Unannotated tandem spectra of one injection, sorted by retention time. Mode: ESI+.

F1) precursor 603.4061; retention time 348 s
141.0182   5
163.0029   5
334.1099   5
337.1028   12
341.3013   11
382.2299   7
521.2433   6
562.3731   8
565.6400   5
603.4092   100

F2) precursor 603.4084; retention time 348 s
155.0969   16
283.1261   10
341.3063   36
345.1250   10
414.7096   9
524.4206   11
539.2821   15
599.6453   12
600.4456   10
603.4034   100

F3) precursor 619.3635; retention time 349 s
245.9372   43
269.9366   31
289.9420   31
331.9557   38
351.9599   27
393.9703   43
475.9944   29
477.9926   30
540.0065   100
558.0172   31

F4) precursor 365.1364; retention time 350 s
106.0478   6
116.0724   7
121.1000   6
125.0316   6
130.0660   6
232.9988   7
239.2404   8
247.1797   10
347.1729   6
365.1399   100

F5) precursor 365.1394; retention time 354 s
243.1009   12
260.9787   7
273.1286   7
287.0924   9
296.2355   8
298.9691   8
307.1759   8
329.2450   7
345.2483   7
365.1397   100

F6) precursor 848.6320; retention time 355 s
117.0870   19
147.0866   19
203.1828   21
253.2926   21
303.0917   21
457.1919   27
685.3094   25
761.1217   18
813.2431   19
848.6276   100

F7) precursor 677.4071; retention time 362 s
175.1453   13
179.9768   12
337.0822   15
365.1342   25
366.1792   11
537.4894   14
538.4924   14
538.5241   15
631.4119   12
677.4130   100

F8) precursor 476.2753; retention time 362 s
120.9656   8
145.9962   13
313.2782   28
335.2645   8
433.1937   13
433.2336   46
434.2318   21
461.2753   8
473.3450   15
476.2799   100

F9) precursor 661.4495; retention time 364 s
207.2130   7
242.2911   9
337.1210   7
473.1176   8
522.2775   8
522.5164   8
599.9969   10
645.3984   8
658.3068   9
661.4494   100

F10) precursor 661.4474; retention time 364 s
194.9373   9
289.1601   11
299.1265   12
365.7274   9
525.5249   10
533.9982   9
587.7432   10
607.3825   11
659.2195   10
661.4531   100

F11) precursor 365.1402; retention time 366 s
111.0838   9
126.0563   10
133.0639   9
187.1496   9
207.1096   11
275.1546   51
276.1474   12
323.0862   9
349.1986   14
365.1396   100

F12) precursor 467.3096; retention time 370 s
85.1014   8
89.0653   9
218.0267   9
244.1661   9
326.2848   16
328.2961   16
387.6935   10
464.3015   11
465.3086   14
467.3138   100

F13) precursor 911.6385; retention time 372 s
203.0547   8
228.0520   9
236.9263   8
242.2911   9
292.1313   8
321.8153   8
730.4998   13
907.6725   16
909.6874   8
911.6296   100

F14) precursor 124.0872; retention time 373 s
83.0574   6
124.0868   100

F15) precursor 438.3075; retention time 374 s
76.0760   12
239.0360   12
264.1430   15
266.2860   77
284.2273   13
284.2945   21
328.9830   11
375.3404   13
420.2898   28
438.3018   100

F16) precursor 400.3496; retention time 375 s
85.0289   26
118.0883   12
135.1154   7
155.0744   11
189.9613   8
201.1542   7
342.8692   8
377.0058   8
398.3226   9
400.3441   100

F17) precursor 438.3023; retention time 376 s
83.0899   11
155.0109   15
156.8636   10
266.2803   44
267.2923   23
284.2942   19
299.2514   11
341.7547   10
364.2517   10
438.2998   100

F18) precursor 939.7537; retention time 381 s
321.2118   6
339.2222   36
340.2273   6
345.2350   17
357.2292   34
358.2416   7
375.2442   16
639.4880   100
640.4932   27
641.4801   8

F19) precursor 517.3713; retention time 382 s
104.1074   14
125.0002   8
184.0731   44
189.1110   8
282.2212   9
286.0081   7
309.0992   7
459.2516   15
515.3181   13
517.3730   100

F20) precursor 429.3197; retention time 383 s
121.1040   6
165.0854   6
232.1922   7
287.0714   6
291.1078   6
312.2016   6
369.3268   6
427.2102   7
427.3638   13
429.3209   100

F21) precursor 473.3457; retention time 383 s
95.0895   16
174.9967   12
176.9933   11
285.2489   12
345.2391   32
423.6591   13
428.2383   10
429.2518   14
433.2400   19
473.3434   100

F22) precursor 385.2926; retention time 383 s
85.0291   11
111.1185   6
119.0879   6
129.0751   10
163.1501   6
215.1707   6
239.2397   7
269.0960   8
339.2220   12
385.2962   100

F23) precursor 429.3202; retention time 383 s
86.0960   8
152.8723   9
212.0778   8
302.9295   8
310.0372   9
427.2037   11
427.3146   12
427.3665   9
427.4215   8
429.3166   100

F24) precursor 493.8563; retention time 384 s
104.0873   15
104.1075   19
117.0908   42
184.0739   100
351.1534   14
351.2729   16
353.1761   12
353.3163   16
354.3185   15
491.2867   27

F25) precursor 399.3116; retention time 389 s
85.0287   21
87.0297   5
100.1087   5
317.1995   8
321.2314   5
339.2409   5
341.2798   12
355.2112   9
366.9895   6
399.3113   100

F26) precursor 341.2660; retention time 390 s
163.0804   13
171.1024   10
174.0400   10
180.0783   11
204.1169   10
303.7758   10
326.2771   10
339.1104   18
339.2450   22
341.2702   100

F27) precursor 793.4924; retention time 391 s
214.1541   7
216.0969   8
226.1140   8
293.2225   9
410.9229   7
473.2108   9
538.5255   7
747.4871   9
748.4948   8
793.4933   100

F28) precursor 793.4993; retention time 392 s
184.0730   22
308.2567   10
338.1384   10
462.8755   9
633.2499   9
689.4449   12
747.4872   18
753.7661   10
791.5300   12
793.4914   100

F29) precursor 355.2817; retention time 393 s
110.1063   5
131.0889   8
133.1023   7
167.1048   5
199.1686   5
230.1482   5
269.1733   6
331.2964   7
352.2936   8
355.2814   100

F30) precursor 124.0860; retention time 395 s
83.0547   2
116.9739   2
124.0872   100

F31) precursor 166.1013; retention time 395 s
82.0277   6
84.9595   19
124.0873   96
125.0735   14
143.9946   5
149.0710   6
149.0946   5
162.0022   5
166.0994   100

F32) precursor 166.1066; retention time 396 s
81.0456   12
84.9415   12
84.9605   16
124.0856   100
125.0911   24
126.0255   12
143.9924   14
148.0880   27
150.0707   19
162.0040   14

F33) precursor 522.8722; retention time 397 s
117.0934   31
184.0721   100
235.1627   21
339.2850   39
341.3034   46
384.3651   20
386.1547   20
508.3094   21
509.4107   24
520.2478   21

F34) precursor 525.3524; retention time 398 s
104.1051   10
175.1490   7
184.0652   9
186.1220   16
341.3040   28
342.3091   8
509.4101   11
510.4048   16
522.3508   10
525.3500   100

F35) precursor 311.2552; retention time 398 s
122.0317   7
149.0580   9
149.1323   12
209.1151   4
252.1229   5
267.2004   7
293.1969   6
309.1255   6
309.3129   4
311.2541   100

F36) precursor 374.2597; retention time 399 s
81.0695   12
112.0296   16
167.0194   11
223.0533   11
263.1964   12
263.2448   13
264.2324   15
337.2026   47
337.2720   25
374.2600   100

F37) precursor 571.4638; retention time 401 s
89.0622   84
133.0885   54
177.1114   48
239.2412   24
264.2813   23
313.2736   68
371.2319   100
372.2228   24
553.4200   24
554.4327   29

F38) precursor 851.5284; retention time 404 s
117.0936   8
377.2693   16
378.2719   12
691.3633   7
747.4766   7
805.5228   16
806.5283   11
807.5359   7
847.5717   10
851.5345   100

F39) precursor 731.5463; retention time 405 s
184.0745   40
321.2435   5
323.1597   5
337.1132   6
337.2116   7
377.2666   100
378.2729   28
379.2021   5
563.2546   5
729.5465   7

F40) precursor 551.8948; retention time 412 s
117.0917   100
157.0836   27
186.1264   48
204.1597   28
208.0044   28
212.0964   26
233.1866   39
299.0454   27
447.2818   34
516.3158   28

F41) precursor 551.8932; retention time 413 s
95.0861   42
117.0896   100
172.1678   40
177.1145   49
178.1003   43
186.1246   53
215.1468   40
255.1445   42
367.3061   42
395.4485   51

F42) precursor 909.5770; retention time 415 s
297.8798   6
552.8980   7
577.4156   7
716.1313   7
864.5848   8
904.5923   6
905.6177   9
906.6214   10
907.6345   8
909.5744   100

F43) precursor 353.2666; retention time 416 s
90.9645   8
171.0950   8
184.0754   8
299.1250   11
313.2901   7
330.6852   7
331.2237   9
331.3046   9
351.2805   8
353.2665   100

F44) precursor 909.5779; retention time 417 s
99.0797   6
117.0968   5
331.0027   5
452.3265   7
805.5356   6
828.5513   7
863.5736   12
905.6185   13
906.6502   6
909.5780   100

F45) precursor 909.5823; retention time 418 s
318.0695   7
330.7881   7
495.9046   11
550.9858   9
592.2825   7
836.0291   7
863.5742   11
864.4614   8
905.6177   15
909.5783   100

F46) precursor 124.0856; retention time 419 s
83.0594   2
84.0480   2
124.0876   100

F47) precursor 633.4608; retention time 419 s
208.1383   10
246.2400   10
337.1126   21
394.7462   13
484.4216   11
494.4427   9
532.7181   8
571.2271   8
631.3947   15
633.4581   100

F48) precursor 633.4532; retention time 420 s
80.9445   9
135.1209   9
158.9672   9
184.1246   13
267.1181   8
293.2198   9
443.2802   15
564.2330   11
630.4642   10
633.4502   100

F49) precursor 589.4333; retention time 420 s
80.9848   11
120.9875   9
163.1084   9
343.1643   14
344.1720   19
450.1931   10
481.7217   10
519.2817   14
587.2822   15
589.4274   100

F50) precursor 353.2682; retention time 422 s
81.0697   3
125.0928   3
137.1398   3
184.0772   4
221.0261   3
230.1429   3
264.2711   4
331.3120   5
351.2236   3
353.2670   100

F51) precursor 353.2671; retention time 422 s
113.0562   4
139.1483   5
184.0753   6
236.9902   3
263.8045   5
264.2760   3
265.2675   5
330.8878   4
351.1756   6
353.2692   100

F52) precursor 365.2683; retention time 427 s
130.0685   21
135.0013   21
151.0945   26
152.0999   21
179.0945   21
235.9607   24
267.1282   23
280.1816   20
286.8411   31
365.2663   100

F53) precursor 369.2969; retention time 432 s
133.1012   6
148.0098   6
227.1352   12
253.7871   11
293.8951   5
310.3035   8
367.1490   14
367.2722   8
367.3079   6
369.2996   100

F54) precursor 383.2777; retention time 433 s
80.9381   9
99.0458   8
123.1169   9
175.1328   8
223.8606   8
255.2960   9
381.1261   16
381.2174   16
381.2808   11
383.2780   100

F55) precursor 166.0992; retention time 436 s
83.0203   4
115.9484   5
124.0885   100
125.0860   9
126.1087   6
149.0811   5
149.9445   6
151.0164   7
166.0977   92

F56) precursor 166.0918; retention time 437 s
81.0441   5
83.0610   6
107.0497   4
123.8286   7
124.0864   100
125.0735   8
125.1121   4
138.0510   5
147.0932   5
150.0665   6

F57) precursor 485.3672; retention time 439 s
173.0806   9
184.0728   13
227.0306   7
228.1048   8
299.2621   21
313.2761   11
423.2906   8
482.3427   17
483.2527   11
485.3651   100

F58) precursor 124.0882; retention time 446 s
83.0587   2
84.0599   1
107.0603   1
124.0877   100

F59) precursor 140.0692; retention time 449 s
98.0722   5
114.0923   11
121.0443   3
130.9587   5
140.0699   100

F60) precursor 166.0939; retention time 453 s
124.0872   100
125.0726   4
125.0973   4
138.0506   4

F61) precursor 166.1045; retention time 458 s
81.0460   8
83.0642   9
84.9468   8
107.0610   9
109.0323   7
124.0881   100
125.0725   20
148.0728   12
148.0936   7
149.0759   9

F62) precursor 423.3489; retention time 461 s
83.0109   9
180.9942   21
195.1104   8
218.9327   8
222.0423   8
362.1015   9
407.2187   9
408.3458   9
421.3042   12
423.3528   100

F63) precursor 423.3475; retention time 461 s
93.0681   9
133.9796   8
179.1202   10
180.9882   9
183.0984   8
184.1385   9
237.2257   8
322.1563   8
378.3771   10
423.3500   100

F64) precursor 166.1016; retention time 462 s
81.0413   4
84.0459   7
123.0904   7
124.0880   76
125.0804   10
126.0703   5
137.0923   4
148.0491   5
149.0754   7
166.0987   100

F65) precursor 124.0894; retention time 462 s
79.0515   1
83.0623   2
116.9775   1
124.0879   100

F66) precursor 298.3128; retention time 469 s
79.0576   6
82.9459   4
109.1041   5
147.1261   5
183.1118   6
187.1719   5
256.2760   16
275.2623   8
298.3154   100

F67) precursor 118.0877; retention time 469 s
76.9182   3
91.0565   4
94.9423   16
118.0868   100

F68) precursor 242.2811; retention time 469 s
85.1026   13
114.9786   5
125.0463   9
150.0707   7
152.9700   6
175.0355   9
176.9894   6
177.0137   8
184.8918   17
242.2846   100

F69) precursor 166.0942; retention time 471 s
84.0448   7
123.9943   4
124.0880   100
148.0876   15
149.0941   4

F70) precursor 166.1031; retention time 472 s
83.0628   6
84.0457   5
85.0415   4
120.0816   3
124.0877   73
125.0805   8
148.0663   3
148.0917   6
166.1003   100

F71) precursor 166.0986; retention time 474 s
83.0615   4
84.0489   6
123.0863   4
124.0881   80
125.0729   11
125.0966   6
148.0759   4
150.9827   4
151.0107   4
166.0995   100

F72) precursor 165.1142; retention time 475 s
83.0619   7
111.9764   7
120.0832   6
124.0463   9
124.0877   100
136.0909   8
138.1067   6
148.0894   38
150.1042   6
165.1159   55

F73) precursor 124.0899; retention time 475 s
74.9350   1
79.9422   1
83.0660   1
84.0466   1
107.0596   1
115.9622   1
124.0881   100

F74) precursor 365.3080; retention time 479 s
80.9505   13
90.9769   31
99.1163   18
158.9589   18
170.0414   23
253.8732   13
296.9942   14
305.0480   15
305.2133   13
365.3054   100

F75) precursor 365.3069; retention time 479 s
87.0438   40
90.9764   100
91.9812   38
151.0158   40
153.8121   46
158.9710   47
193.0849   41
293.1333   41
298.8729   78
321.8522   40

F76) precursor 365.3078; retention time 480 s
89.0626   29
146.9904   22
158.9638   38
161.0973   20
226.9211   19
226.9516   18
282.0852   25
315.8466   21
362.9919   22
365.3129   100

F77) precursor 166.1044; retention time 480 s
84.0466   6
124.0878   100
125.0843   14
148.0849   6

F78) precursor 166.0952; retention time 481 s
107.0583   8
124.0878   100
125.0873   9
148.0908   11
149.0921   5
166.0991   73

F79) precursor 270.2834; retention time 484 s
85.1037   3
109.1029   3
124.0840   2
135.0017   2
158.1568   3
189.1247   3
230.1464   9
252.2655   5
268.1574   3
270.2838   100

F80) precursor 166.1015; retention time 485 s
81.0402   4
124.0887   97
125.0712   12
125.0925   13
148.0900   11
166.0993   100

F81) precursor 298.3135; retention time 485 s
89.0625   7
140.0824   6
158.9641   6
184.8984   7
185.0396   6
229.0905   7
251.9584   10
257.2470   7
296.3119   7
298.3154   100

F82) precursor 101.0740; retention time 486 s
83.0839   6
88.9997   7
101.0720   100

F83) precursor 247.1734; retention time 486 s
98.9837   8
107.0602   7
124.0884   100
125.0870   12
135.0909   8
146.1008   7
148.0874   14
190.0622   8
191.1067   7
221.9350   10

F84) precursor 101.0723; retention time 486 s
74.9373   3
83.0870   8
101.0719   100

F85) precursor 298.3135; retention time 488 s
87.9773   6
98.1013   4
131.1261   5
162.9969   4
184.8902   17
190.8767   4
215.8886   4
258.1547   3
278.2885   6
298.3130   100

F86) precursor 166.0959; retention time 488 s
81.0447   6
83.0596   3
107.0640   3
120.9814   3
123.0880   5
124.0871   72
126.0811   4
148.0878   4
150.0647   3
166.0993   100

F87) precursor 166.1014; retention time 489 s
83.0587   5
102.0415   5
107.0710   5
124.0890   59
125.0730   5
125.0910   10
148.1010   4
149.0710   6
150.0641   4
166.0996   100

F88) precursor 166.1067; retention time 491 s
120.0846   4
124.0549   5
124.0890   100
125.0915   5
149.0923   5

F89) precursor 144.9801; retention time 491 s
85.0412   20
102.0761   5
104.0462   13
121.9420   8
121.9679   100
122.9719   8
123.9538   5
131.9658   18
133.9614   5
144.9839   70

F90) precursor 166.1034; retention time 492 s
83.0618   7
124.0886   100
125.0882   6
126.0773   6

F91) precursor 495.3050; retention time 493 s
89.0614   3
101.0728   3
155.0156   3
198.0603   2
349.2083   2
362.9333   3
393.7413   3
475.8760   2
493.5464   2
495.3060   100

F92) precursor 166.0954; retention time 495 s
84.0480   4
107.0621   5
124.0883   100
148.0882   7

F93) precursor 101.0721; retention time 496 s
83.0878   13
101.0718   100

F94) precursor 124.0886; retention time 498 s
83.0618   1
124.0887   100

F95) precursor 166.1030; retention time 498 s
84.0475   6
107.0587   4
123.0930   6
124.0891   91
125.0752   8
166.0996   100

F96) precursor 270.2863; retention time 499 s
107.0615   7
124.1220   5
158.1548   6
172.0913   6
183.0727   7
189.1185   6
229.1205   6
231.1313   5
254.2495   5
270.2826   100

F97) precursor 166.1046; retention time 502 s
81.0424   5
124.0886   100
125.0774   16
148.0882   8

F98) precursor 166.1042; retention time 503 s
84.0426   6
124.0892   100
125.0718   7
125.0882   10
148.0911   7

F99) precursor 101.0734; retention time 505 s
83.0877   17
101.0724   100

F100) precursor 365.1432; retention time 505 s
82.9466   11
90.9776   10
184.8927   7
193.1315   7
217.1250   6
219.1442   7
226.8798   6
226.9536   10
252.8761   6
365.1415   100

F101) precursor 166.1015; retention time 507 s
83.0603   4
84.0479   15
93.0844   4
124.0893   86
125.0841   12
148.0840   5
166.0996   100

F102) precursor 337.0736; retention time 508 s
88.0749   62
156.1337   43
169.0333   100
182.1127   46
201.0235   43
207.9166   48
216.9250   51
277.1140   69
317.1780   46
333.1224   41

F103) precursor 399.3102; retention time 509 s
142.9495   9
168.7944   9
182.8920   8
190.0160   8
203.0565   10
216.9275   8
217.0678   8
328.9194   8
397.2947   11
399.3052   100

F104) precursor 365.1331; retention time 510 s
90.9774   10
140.0781   5
164.9089   4
184.8858   11
211.1753   5
252.8751   6
279.1598   5
347.3214   7
363.1710   6
365.1376   100

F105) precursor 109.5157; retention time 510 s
93.0446   88
106.0136   100

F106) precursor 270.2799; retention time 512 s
147.0237   7
152.0058   6
171.1011   6
187.1229   6
189.1077   7
203.1475   6
204.9716   5
211.0795   7
230.1404   40
270.2814   100

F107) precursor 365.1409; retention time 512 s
158.9633   29
169.0048   7
184.8873   9
226.9488   12
235.1272   7
252.8746   10
345.3215   7
363.1595   8
363.3733   7
365.1364   100

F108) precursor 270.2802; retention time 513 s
124.0887   3
148.0878   4
149.0965   3
162.9689   4
187.1004   5
211.0520   5
226.1315   4
230.1146   3
230.1379   9
270.2805   100

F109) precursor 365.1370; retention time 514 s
90.9771   12
158.9694   15
162.9108   4
175.1191   4
184.8871   3
226.9528   8
240.1913   4
252.8684   5
347.1764   4
365.1375   100

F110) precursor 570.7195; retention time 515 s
117.0919   10
175.1325   18
186.1260   15
247.8342   11
337.0997   11
505.4144   9
567.5638   10
568.4078   10
568.5667   34
570.7227   100

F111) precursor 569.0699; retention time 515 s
87.0461   66
117.0941   50
146.1099   50
200.9517   63
226.9482   50
244.1829   53
282.2762   100
420.7972   56
430.8957   50
566.5716   54

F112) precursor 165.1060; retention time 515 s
83.0614   5
84.0491   9
85.0773   5
107.0595   18
123.0946   4
124.0871   100
125.0812   10
140.0389   7
148.0886   17

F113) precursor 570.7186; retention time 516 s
81.0315   15
117.0906   11
175.1316   11
186.1244   12
234.1776   8
244.1634   11
300.2894   10
568.5697   33
569.1867   14
570.7213   100

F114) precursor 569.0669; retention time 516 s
85.1047   76
153.1649   84
191.0216   70
226.9508   100
242.8383   68
282.2895   70
306.2063   76
312.3383   68
332.2086   76
567.1943   70

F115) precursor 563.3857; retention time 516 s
117.0914   26
158.9640   18
168.0366   22
226.9502   15
282.2808   38
309.3280   18
310.3098   26
337.1002   13
560.3846   20
561.3281   100

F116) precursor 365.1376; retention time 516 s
193.0163   6
197.1273   9
206.8907   6
226.9504   20
235.1298   5
285.1735   6
291.1532   6
363.1556   6
363.2285   7
365.1336   100

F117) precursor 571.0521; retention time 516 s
81.0315   17
117.0898   9
175.1302   7
186.1252   7
244.1818   5
247.8379   5
337.1061   5
371.2470   6
568.5662   15
571.0556   100

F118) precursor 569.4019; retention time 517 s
81.0316   89
157.1009   76
175.1331   100
215.1474   71
244.1656   90
273.1859   73
282.2758   87
284.8150   76
300.2799   71
337.1079   86

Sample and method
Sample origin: Homo sapiens
Instrument: impact
Study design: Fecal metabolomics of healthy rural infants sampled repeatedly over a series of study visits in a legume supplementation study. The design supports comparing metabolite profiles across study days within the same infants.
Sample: extract: ethanol-water (9:1); clinical group: healthy; material: feces; method: C18 reverse phase, ESI positive, Maxis Impact HD; time: day 18
Study: Malawi Legume Study
